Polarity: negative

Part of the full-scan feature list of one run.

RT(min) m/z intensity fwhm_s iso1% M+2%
9.99 103.921 1.8e1 3 - -
9.99 217.864 1.2e1 5 - -
9.99 180.892 5.1e0 5 - -
10.00 178.980 1.1e1 10 - -
10.00 339.203 1.0e1 4 - -
10.00 662.636 2.0e0 4 - -
10.01 134.893 2.7e1 3 - -
10.01 151.891 6.1e0 4 - -
10.02 178.839 3.0e0 5 - -
10.03 125.875 3.6e1 16 - -
10.03 197.812 2.0e1 8 - -
10.04 168.840 8.9e0 9 - -
10.05 195.815 1.5e1 4 - -
10.05 199.806 1.2e1 3 - -
10.05 141.872 1.1e1 6 - -
10.05 179.839 4.1e0 2 - -
10.05 125.929 2.0e1 3 - -
10.06 118.992 8.1e0 3 - -
10.06 126.936 6.1e0 4 - -
10.06 123.908 5.1e0 4 - -
10.07 117.928 2.9e1 18 - -
10.07 187.855 8.1e0 5 - -
10.08 163.860 1.2e1 7 - -
10.10 173.875 1.7e1 5 - -
10.10 146.937 1.3e1 6 - -
10.11 721.366 1.9e1 7 - -
10.11 249.158 1.5e1 7 - -
10.11 129.867 7.1e0 5 - -
10.11 137.006 3.3e1 7 - -
10.11 207.836 1.2e1 10 - -
10.11 485.284 1.1e1 3 - -
10.11 159.871 7.8e0 7 - -
10.11 157.864 6.8e0 5 - -
10.12 206.974 1.6e1 11 - -
10.12 676.374 1.2e1 4 - -
10.13 162.841 2.0e1 7 - -
10.13 162.989 1.0e1 6 - -
10.14 118.929 1.2e1 5 - -
10.14 531.281 1.1e1 5 - -
10.15 134.992 1.3e1 3 - -
10.15 118.991 6.1e0 4 - -
10.16 206.979 1.6e1 4 - -
10.16 200.851 7.1e0 3 - -
10.16 722.392 7.1e0 5 - -
10.16 249.151 1.8e1 4 - -
10.16 168.834 1.0e1 5 - -
10.19 103.919 1.1e1 9 - -
10.19 178.984 7.7e0 5 - -
10.20 187.850 7.1e0 5 - -
10.21 117.932 2.1e1 3 - -
10.21 125.932 1.5e1 7 - -
10.22 405.270 1.7e1 8 - -
10.22 162.984 9.2e0 7 - -
10.22 180.858 6.1e0 4 - -
10.22 187.984 5.1e0 4 - -
10.22 126.928 4.1e0 5 - -
10.23 218.868 1.1e1 2 - -
10.23 173.879 8.8e0 5 - -
10.23 217.864 5.1e0 4 - -
10.23 200.856 5.1e0 5 - -
10.23 188.856 4.1e0 6 - -
10.24 144.924 1.6e1 5 - -
10.24 178.980 1.0e1 6 - -
10.24 143.872 8.1e0 2 - -
10.24 177.842 7.1e0 5 - -
10.25 145.932 1.3e1 7 - -
10.25 134.990 8.1e0 5 - -
10.26 125.874 2.9e1 12 - -
10.26 103.922 1.4e1 11 - -
10.26 146.937 1.0e1 5 - -
10.27 486.293 6.1e0 7 - -
10.29 170.835 1.4e1 8 - -
10.29 199.852 1.3e1 3 - -
10.29 145.926 9.7e0 5 - -
10.29 165.850 4.7e0 3 - -
10.30 172.836 1.2e1 3 - -
10.30 531.292 7.1e0 6 - -
10.31 207.834 1.2e1 5 - -
10.32 112.990 7.1e0 7 - -
10.32 272.799 4.7e0 3 - -
10.33 485.272 1.3e1 5 - -
10.33 219.854 3.0e0 5 - -
10.33 150.917 5.1e0 5 - -
10.34 102.950 2.5e1 13 - -
10.34 675.361 2.1e1 7 - -
10.35 129.868 8.1e0 4 - -
10.35 676.400 7.1e0 4 - -
10.36 134.895 2.7e1 12 - -
10.36 200.847 8.1e0 4 - -
10.37 161.863 1.1e1 3 - -
10.37 722.334 4.1e0 5 - -
10.39 103.919 1.4e1 10 - -
10.39 200.865 7.1e0 4 - -
10.40 187.854 9.0e0 5 - -
10.40 153.868 8.7e0 3 - -
10.40 1159.363 2.0e0 3 - -
10.41 112.990 6.1e0 3 - -
10.43 174.874 1.1e1 4 - -
10.44 249.152 1.7e1 5 - -
10.44 195.813 1.9e1 6 - -
